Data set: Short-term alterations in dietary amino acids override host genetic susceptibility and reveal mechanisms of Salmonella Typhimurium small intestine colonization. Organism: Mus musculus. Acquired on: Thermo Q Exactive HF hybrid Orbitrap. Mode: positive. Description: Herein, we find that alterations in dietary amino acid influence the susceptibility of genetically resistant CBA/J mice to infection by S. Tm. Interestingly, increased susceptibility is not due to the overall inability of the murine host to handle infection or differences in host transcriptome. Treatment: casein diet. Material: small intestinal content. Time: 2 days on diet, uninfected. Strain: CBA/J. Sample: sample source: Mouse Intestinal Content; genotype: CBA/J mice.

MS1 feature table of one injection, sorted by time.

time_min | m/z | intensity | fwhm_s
5.27 | 176.0658 | 5.6e5 | 10
5.28 | 544.3115 | 6.5e5 | 12
5.28 | 549.2668 | 4.7e5 | 4
5.28 | 251.1365 | 7.7e5 | 7
5.29 | 216.1424 | 1.3e6 | 5
5.29 | 230.1580 | 7.5e5 | 14
5.29 | 133.0989 | 3.9e5 | 3
5.29 | 363.0684 | 3.3e5 | 5
5.29 | 359.2286 | 2.2e6 | 4
5.29 | 237.1234 | 1.4e6 | 4
5.29 | 456.2072 | 1.1e6 | 4
5.29 | 92.0372 | 5.9e5 | 28
5.29 | 601.2950 | 5.2e5 | 22
5.29 | 389.2391 | 5.1e5 | 6
5.29 | 517.2768 | 4.9e5 | 4
5.30 | 381.2105 | 1.0e6 | 4
5.30 | 550.2670 | 5.1e5 | 8
5.30 | 658.3792 | 4.0e5 | 4
5.30 | 565.2977 | 3.6e5 | 4
5.31 | 528.2849 | 8.1e5 | 7
5.31 | 514.3026 | 6.7e5 | 5
5.31 | 644.3934 | 4.9e5 | 4
5.32 | 225.1209 | 1.4e6 | 4
5.32 | 244.0791 | 7.8e5 | 7
5.32 | 133.0998 | 3.6e5 | 2
5.32 | 284.0988 | 2.8e6 | 5
5.32 | 152.0567 | 1.4e6 | 2
5.32 | 535.2810 | 3.0e5 | 4
5.32 | 306.0807 | 2.4e6 | 5
5.32 | 513.2992 | 2.4e6 | 5
5.33 | 425.2367 | 3.4e6 | 5
5.33 | 521.2816 | 4.1e5 | 5
5.33 | 74.0964 | 3.2e6 | 3
5.34 | 276.1441 | 4.8e5 | 5
5.34 | 447.2923 | 4.4e5 | 4
5.34 | 679.3829 | 3.7e5 | 11
5.34 | 438.2322 | 3.0e5 | 4
5.35 | 416.2501 | 4.7e5 | 4
5.36 | 274.1759 | 4.3e5 | 4
5.36 | 296.1579 | 3.3e5 | 4
5.36 | 133.1053 | 2.8e6 | 1
5.36 | 288.1916 | 4.4e5 | 4
5.36 | 458.2007 | 3.9e5 | 3
5.36 | 382.1970 | 3.4e5 | 4
5.36 | 577.3342 | 2.6e6 | 3
5.37 | 202.1186 | 1.4e6 | 8
5.37 | 599.3161 | 1.2e6 | 3
5.37 | 436.2189 | 4.8e5 | 4
5.37 | 133.1052 | 1.6e6 | 2
5.37 | 281.1495 | 1.4e6 | 3
5.37 | 86.9090 | 4.1e5 | 4
5.37 | 300.1440 | 3.9e5 | 6
5.38 | 84.9117 | 9.5e5 | 4
5.38 | 441.2108 | 6.6e5 | 2
5.38 | 615.2900 | 6.4e5 | 2
5.39 | 322.0547 | 1.1e6 | 2
5.40 | 122.9245 | 3.3e5 | 1
5.41 | 74.0964 | 3.3e6 | 1
5.42 | 74.0964 | 3.4e6 | 1
5.42 | 237.1234 | 5.8e5 | 1
5.42 | 122.9244 | 9.1e5 | 1
5.43 | 248.1492 | 5.8e5 | 4
5.43 | 574.3445 | 4.1e5 | 4
5.43 | 203.1391 | 2.0e6 | 3
5.45 | 237.1234 | 9.6e5 | 4
5.46 | 206.8859 | 1.5e6 | 2
5.46 | 156.0421 | 1.1e6 | 1
5.48 | 626.6923 | 5.5e5 | 6
5.48 | 712.6515 | 3.5e5 | 6
5.48 | 206.8859 | 2.2e6 | 1
5.48 | 542.7311 | 1.0e6 | 7
5.48 | 260.0531 | 6.9e5 | 8
5.48 | 374.8083 | 5.1e5 | 5
5.48 | 794.6147 | 3.9e5 | 6
5.49 | 119.0895 | 1.6e6 | 1
5.49 | 458.7696 | 1.1e6 | 6
5.49 | 628.6903 | 3.2e5 | 6
5.49 | 796.6129 | 3.2e5 | 6
5.49 | 878.5761 | 3.2e5 | 6
5.50 | 208.8840 | 5.1e5 | 4
5.50 | 710.6535 | 4.8e5 | 6
5.51 | 74.0964 | 3.1e6 | 2
5.51 | 124.9226 | 1.0e6 | 2
5.51 | 133.0317 | 7.4e5 | 1
5.51 | 119.0920 | 3.1e5 | 2
5.52 | 360.2125 | 4.7e5 | 4
5.52 | 92.0372 | 4.8e5 | 2
5.53 | 132.1019 | 1.2e6 | 13
5.53 | 144.1019 | 6.1e5 | 5
5.53 | 118.0614 | 4.2e5 | 2
5.53 | 390.1866 | 7.4e5 | 5
5.53 | 122.9244 | 2.6e6 | 2
5.53 | 157.0392 | 4.6e5 | 4
5.54 | 104.0528 | 6.8e5 | 1
5.54 | 102.1278 | 4.3e5 | 10
5.55 | 225.9700 | 1.3e6 | 5
5.55 | 104.0529 | 1.1e6 | 4
5.55 | 393.8926 | 5.4e5 | 2
5.55 | 357.0821 | 4.1e5 | 3
5.56 | 117.7615 | 1.8e6 | 2
5.56 | 561.8151 | 3.2e5 | 2
5.56 | 390.1996 | 3.2e5 | 3
5.57 | 118.4133 | 7.3e5 | 4
5.57 | 513.2992 | 6.5e5 | 7
5.57 | 474.1612 | 3.2e5 | 2
5.57 | 135.0275 | 3.1e5 | 4
5.58 | 275.1190 | 2.6e6 | 3
5.58 | 635.3396 | 5.4e5 | 8
5.58 | 412.9767 | 3.8e5 | 3
5.58 | 552.2299 | 3.2e5 | 5
5.58 | 118.4119 | 1.6e6 | 4
5.59 | 352.2439 | 3.4e5 | 2
5.60 | 257.1470 | 3.4e6 | 3
5.60 | 117.7602 | 6.7e5 | 6
5.60 | 209.9961 | 3.9e5 | 4
5.60 | 162.1237 | 1.3e6 | 6
5.61 | 258.1504 | 3.7e5 | 3
5.62 | 140.0682 | 1.9e6 | 5
5.63 | 233.1495 | 1.8e6 | 3
5.63 | 389.2391 | 3.7e5 | 6
5.63 | 106.0863 | 8.4e5 | 3
5.63 | 271.1053 | 6.2e5 | 2
5.63 | 324.1318 | 5.6e5 | 2
5.63 | 300.1441 | 3.6e5 | 11
5.64 | 524.2480 | 3.4e5 | 2
5.64 | 312.1318 | 3.2e5 | 2
5.64 | 92.0372 | 5.3e5 | 4
5.64 | 189.1233 | 5.4e5 | 1
5.64 | 196.0717 | 3.4e5 | 3
5.65 | 162.0761 | 8.8e5 | 1
5.65 | 274.1759 | 4.2e5 | 6
5.65 | 234.1529 | 3.2e5 | 5
5.65 | 486.2920 | 7.5e5 | 4
5.65 | 634.2113 | 5.8e5 | 5
5.66 | 360.2126 | 6.5e5 | 4
5.66 | 363.1694 | 4.3e5 | 4
5.66 | 618.2375 | 4.1e5 | 4
5.66 | 822.4026 | 3.5e5 | 17
5.67 | 233.1496 | 2.8e6 | 4
5.67 | 171.1688 | 8.2e5 | 1
5.67 | 286.1759 | 6.6e5 | 11
5.67 | 223.1077 | 9.1e5 | 4
5.67 | 443.2610 | 4.6e5 | 4
5.68 | 657.3079 | 5.7e5 | 3
5.68 | 304.1865 | 3.8e5 | 4
5.68 | 189.1234 | 2.6e6 | 2
5.68 | 514.2871 | 7.3e5 | 4
5.69 | 535.0894 | 1.6e6 | 3
5.69 | 501.1646 | 9.7e5 | 3
5.69 | 505.1927 | 5.2e5 | 4
5.69 | 478.0679 | 3.1e5 | 2
5.69 | 630.3083 | 4.9e5 | 6
5.70 | 478.2392 | 5.0e5 | 4
5.70 | 377.1852 | 4.8e5 | 3
5.70 | 544.3115 | 8.1e5 | 5
5.70 | 334.1394 | 3.6e5 | 4
5.70 | 346.1971 | 3.4e5 | 6
5.71 | 221.0954 | 1.1e6 | 4
5.71 | 533.3254 | 9.9e5 | 8
5.71 | 350.1014 | 5.2e5 | 4
5.71 | 356.1450 | 3.6e5 | 4
5.71 | 480.2777 | 3.2e5 | 6
5.71 | 261.1444 | 3.1e6 | 4
5.71 | 440.1120 | 2.3e6 | 4
5.71 | 104.0707 | 1.1e6 | 4
5.71 | 130.0499 | 9.3e5 | 5
5.71 | 272.1603 | 8.7e5 | 5
5.71 | 362.1554 | 5.6e5 | 4
5.71 | 284.1239 | 4.1e5 | 4
5.71 | 854.3407 | 4.0e5 | 4
5.71 | 205.0820 | 3.6e5 | 3
5.71 | 462.2668 | 3.4e5 | 4
5.71 | 358.1970 | 3.1e5 | 5
5.71 | 355.1708 | 3.1e5 | 4
5.71 | 266.1344 | 3.0e5 | 3
5.71 | 578.2302 | 3.4e6 | 3
5.71 | 473.2241 | 1.7e6 | 4
5.71 | 514.1602 | 1.4e6 | 4
5.71 | 871.3670 | 1.3e6 | 4
5.71 | 498.2881 | 7.1e5 | 7
5.71 | 378.1691 | 4.6e5 | 4
5.71 | 260.0897 | 4.5e5 | 4
5.71 | 262.1283 | 4.4e5 | 4
5.72 | 271.1399 | 2.0e6 | 5
5.72 | 172.1662 | 1.7e6 | 3
5.72 | 276.1077 | 1.1e6 | 4
5.72 | 171.7401 | 3.6e5 | 4
5.72 | 148.0604 | 3.4e5 | 4
5.72 | 341.3306 | 3.1e5 | 3
5.72 | 294.1181 | 1.4e6 | 4
5.72 | 312.1916 | 4.3e5 | 5
5.72 | 170.6005 | 4.3e5 | 4
5.72 | 295.1288 | 3.4e5 | 4
5.72 | 208.0638 | 3.2e5 | 4
5.72 | 542.1914 | 3.1e5 | 5
5.73 | 243.1339 | 1.2e6 | 5
5.73 | 171.7376 | 1.0e6 | 4
5.73 | 229.1547 | 8.8e5 | 4
5.73 | 170.6030 | 1.0e6 | 4
5.73 | 111.1477 | 7.4e5 | 4
5.73 | 141.1135 | 4.1e5 | 4
5.74 | 241.0818 | 1.9e6 | 4
5.74 | 447.2083 | 1.6e6 | 4
5.74 | 381.1865 | 5.1e5 | 5
5.74 | 241.1545 | 3.6e5 | 3
5.74 | 705.2934 | 3.5e5 | 3
5.74 | 84.0448 | 9.1e5 | 5
5.74 | 420.1610 | 7.9e5 | 6
5.74 | 330.2022 | 6.2e5 | 9
5.74 | 384.1147 | 1.3e6 | 4
5.74 | 304.1501 | 9.5e5 | 4
5.74 | 519.2296 | 5.1e5 | 4
5.74 | 316.1866 | 4.4e5 | 6
5.74 | 390.1868 | 3.4e5 | 6
5.74 | 303.0709 | 3.1e5 | 3
5.75 | 557.1308 | 4.1e5 | 3
5.75 | 462.0939 | 3.2e5 | 7
5.75 | 267.1339 | 8.1e5 | 5
5.75 | 92.0372 | 5.6e5 | 16
5.75 | 562.2353 | 4.7e5 | 4
5.75 | 138.0550 | 4.7e5 | 12
5.76 | 162.0761 | 2.6e6 | 7
5.76 | 519.1156 | 1.6e6 | 7
5.76 | 303.1298 | 1.3e6 | 4
5.76 | 537.2191 | 1.0e6 | 4
5.76 | 408.1433 | 8.3e5 | 5
5.76 | 600.2146 | 4.6e5 | 3
5.76 | 171.1815 | 4.1e5 | 1
5.77 | 281.0742 | 1.3e6 | 5
5.77 | 416.2290 | 9.5e5 | 6
5.77 | 556.1371 | 9.3e5 | 5
5.77 | 297.0481 | 8.5e5 | 6
5.77 | 413.1236 | 7.2e5 | 4
5.77 | 102.1278 | 5.0e5 | 6
5.77 | 622.1963 | 3.7e5 | 3
5.77 | 316.1002 | 3.7e5 | 4
5.77 | 246.1336 | 3.3e5 | 4
5.78 | 279.1339 | 2.0e6 | 5
5.78 | 122.0712 | 6.1e5 | 2
5.78 | 561.1414 | 3.0e5 | 3
5.79 | 342.1295 | 1.1e6 | 6
5.80 | 122.0712 | 7.7e5 | 4
5.80 | 132.1020 | 4.8e5 | 5
5.80 | 102.1278 | 4.4e5 | 2
5.81 | 165.1315 | 6.5e5 | 1
5.81 | 154.1618 | 4.7e5 | 7
5.81 | 221.0921 | 3.3e5 | 7
5.82 | 147.1208 | 3.9e5 | 8
5.85 | 162.0761 | 5.8e5 | 8
5.86 | 102.1278 | 3.8e5 | 2
5.86 | 727.3982 | 3.4e5 | 7
5.89 | 695.3781 | 3.3e6 | 6
5.89 | 700.3334 | 3.9e5 | 5
5.90 | 233.1496 | 4.9e5 | 12
5.90 | 486.2921 | 3.9e5 | 7
5.91 | 182.0813 | 1.3e6 | 1
5.92 | 72.0808 | 2.2e6 | 1
5.93 | 136.0758 | 1.1e6 | 1
5.93 | 162.0502 | 3.1e5 | 4
5.94 | 126.1365 | 2.0e6 | 1
5.94 | 508.2742 | 3.1e5 | 6
5.95 | 119.0491 | 4.4e5 | 1
5.95 | 308.1578 | 3.8e5 | 7
5.95 | 211.1053 | 3.8e5 | 5
5.95 | 126.1364 | 3.2e6 | 1
5.95 | 80.1313 | 1.1e6 | 2
5.95 | 189.1234 | 8.6e5 | 9
5.95 | 223.1077 | 6.6e5 | 5
5.96 | 688.3872 | 6.3e5 | 7
5.96 | 710.3690 | 3.2e5 | 6
5.96 | 74.0964 | 3.3e6 | 1
5.96 | 132.1019 | 4.2e5 | 14
5.97 | 434.1888 | 1.8e6 | 5
5.98 | 226.0450 | 8.4e5 | 5
5.99 | 204.0632 | 1.6e6 | 4
6.00 | 92.0372 | 5.1e5 | 6
6.00 | 512.2690 | 4.1e5 | 6
6.00 | 220.0370 | 3.9e5 | 4
6.00 | 184.0854 | 3.4e5 | 6
6.00 | 353.1792 | 3.1e5 | 6
6.00 | 166.0580 | 9.2e5 | 6
6.01 | 123.0439 | 3.3e6 | 4
6.01 | 119.0491 | 1.6e6 | 6
6.01 | 95.0494 | 6.5e5 | 6
6.01 | 147.0441 | 1.6e6 | 6
6.02 | 230.1247 | 6.7e5 | 5
6.02 | 91.0545 | 9.9e5 | 6
6.02 | 260.1604 | 7.3e5 | 6
6.02 | 473.2038 | 3.6e5 | 8
6.02 | 363.1547 | 3.4e5 | 3
6.02 | 451.2218 | 3.3e5 | 8
6.02 | 125.1301 | 3.1e5 | 6
6.03 | 456.1884 | 7.7e5 | 8
6.03 | 123.0439 | 2.9e6 | 3
6.04 | 255.0974 | 7.3e5 | 6
6.04 | 123.0552 | 3.7e5 | 6
6.04 | 120.0904 | 3.0e5 | 7
6.05 | 722.3151 | 1.0e6 | 6
6.05 | 881.4068 | 6.7e5 | 5
6.05 | 221.0954 | 4.4e5 | 4
6.05 | 77.2625 | 4.1e5 | 5
6.05 | 533.3253 | 3.4e5 | 5
6.05 | 795.4301 | 1.5e6 | 4
6.05 | 516.2988 | 8.4e5 | 5
6.05 | 859.4250 | 7.1e5 | 4
6.05 | 434.2065 | 7.1e5 | 7
6.05 | 506.1867 | 4.5e5 | 3
6.05 | 389.1815 | 4.1e5 | 8
6.05 | 102.1278 | 4.1e5 | 34
6.05 | 912.5089 | 3.4e5 | 4
6.05 | 357.2129 | 3.3e5 | 8
6.05 | 514.2870 | 3.2e5 | 6
6.06 | 118.0837 | 4.0e5 | 3
6.06 | 498.2881 | 6.6e5 | 5
6.06 | 817.4121 | 4.6e5 | 4
6.06 | 723.3184 | 3.5e5 | 6
6.06 | 462.2668 | 3.1e5 | 4
6.06 | 487.2872 | 3.1e5 | 5
6.06 | 330.2020 | 9.6e5 | 7
6.06 | 700.3332 | 6.7e5 | 8
6.06 | 678.3513 | 5.6e5 | 5
6.06 | 316.1865 | 5.0e5 | 7
6.06 | 405.1976 | 3.7e5 | 3
6.06 | 118.0889 | 3.3e5 | 4
6.07 | 183.0845 | 2.1e6 | 1
6.07 | 456.2813 | 1.8e6 | 7
6.07 | 162.1124 | 1.7e6 | 3
6.08 | 520.2764 | 9.8e5 | 5
6.08 | 138.0549 | 3.2e5 | 2
6.08 | 427.1796 | 3.1e5 | 4
6.08 | 478.2634 | 9.3e5 | 10
6.08 | 542.2583 | 8.4e5 | 2
6.08 | 377.1854 | 4.4e5 | 3
6.08 | 399.1673 | 3.6e5 | 2
6.09 | 229.1546 | 9.5e5 | 7
6.09 | 162.1125 | 3.2e6 | 1
6.09 | 244.0791 | 6.3e5 | 2
6.09 | 363.0684 | 4.5e5 | 8
6.10 | 347.0946 | 2.5e6 | 3
6.10 | 138.0550 | 4.1e5 | 4
6.10 | 117.0742 | 9.4e5 | 1
6.10 | 165.1314 | 1.6e6 | 2
6.11 | 162.0502 | 1.1e6 | 4
6.11 | 90.9769 | 4.4e5 | 1
6.12 | 298.0248 | 4.0e5 | 4
6.12 | 170.1627 | 1.0e6 | 6
6.12 | 187.1077 | 5.9e5 | 2
6.13 | 226.9514 | 2.8e6 | 1
6.13 | 165.1314 | 1.9e6 | 2
6.13 | 172.1661 | 4.1e5 | 5
6.14 | 187.1077 | 6.9e5 | 3
6.16 | 193.1510 | 3.3e6 | 5
6.16 | 351.2639 | 3.5e5 | 11
6.16 | 184.0581 | 3.1e5 | 20
6.17 | 70.0651 | 1.9e6 | 6
6.17 | 703.9333 | 3.5e5 | 6
6.18 | 296.0092 | 3.1e6 | 5
6.18 | 228.0218 | 1.2e6 | 5
6.18 | 431.9840 | 8.6e5 | 5
6.18 | 126.0219 | 8.2e5 | 1
6.18 | 499.9714 | 7.0e5 | 5
6.18 | 635.9460 | 3.7e5 | 6
6.18 | 169.9858 | 8.2e5 | 1
6.18 | 363.9964 | 7.5e5 | 5
6.18 | 261.1382 | 3.3e5 | 4
6.18 | 940.8186 | 3.2e5 | 6
6.19 | 92.0372 | 4.8e5 | 100
6.19 | 567.9588 | 4.6e5 | 6
6.20 | 702.8629 | 2.8e6 | 5
6.20 | 117.0739 | 2.1e6 | 3
6.20 | 838.8377 | 1.6e6 | 6
6.20 | 974.8124 | 7.7e5 | 6
6.20 | 804.8439 | 5.6e5 | 7
6.20 | 736.8565 | 5.5e5 | 6
6.20 | 668.8692 | 4.6e5 | 6
6.20 | 241.1546 | 4.2e5 | 18
6.20 | 140.0682 | 4.0e5 | 10
6.20 | 634.8756 | 3.0e6 | 5
6.20 | 117.0738 | 1.9e6 | 1
6.21 | 770.8503 | 2.1e6 | 6
6.21 | 118.0862 | 1.2e6 | 2
6.21 | 906.8250 | 1.1e6 | 6
6.21 | 363.9294 | 5.8e5 | 5
6.21 | 872.8312 | 4.8e5 | 6
6.21 | 1042.7998 | 4.4e5 | 7
6.22 | 703.8663 | 3.3e5 | 5
6.23 | 441.9353 | 6.0e5 | 6
6.23 | 237.9732 | 9.3e5 | 4
6.23 | 509.9229 | 4.9e5 | 7
6.23 | 577.9102 | 4.1e5 | 7
6.24 | 169.9858 | 3.1e6 | 2
6.24 | 117.0739 | 8.0e5 | 1
6.24 | 373.9478 | 7.2e5 | 4
6.24 | 305.9605 | 1.4e6 | 5
6.24 | 714.3453 | 6.2e5 | 5
6.25 | 74.0964 | 3.2e6 | 2
6.25 | 148.0039 | 1.4e6 | 4
6.26 | 617.2923 | 3.9e5 | 5
6.28 | 74.0964 | 3.4e6 | 2
6.31 | 116.0706 | 2.7e6 | 2
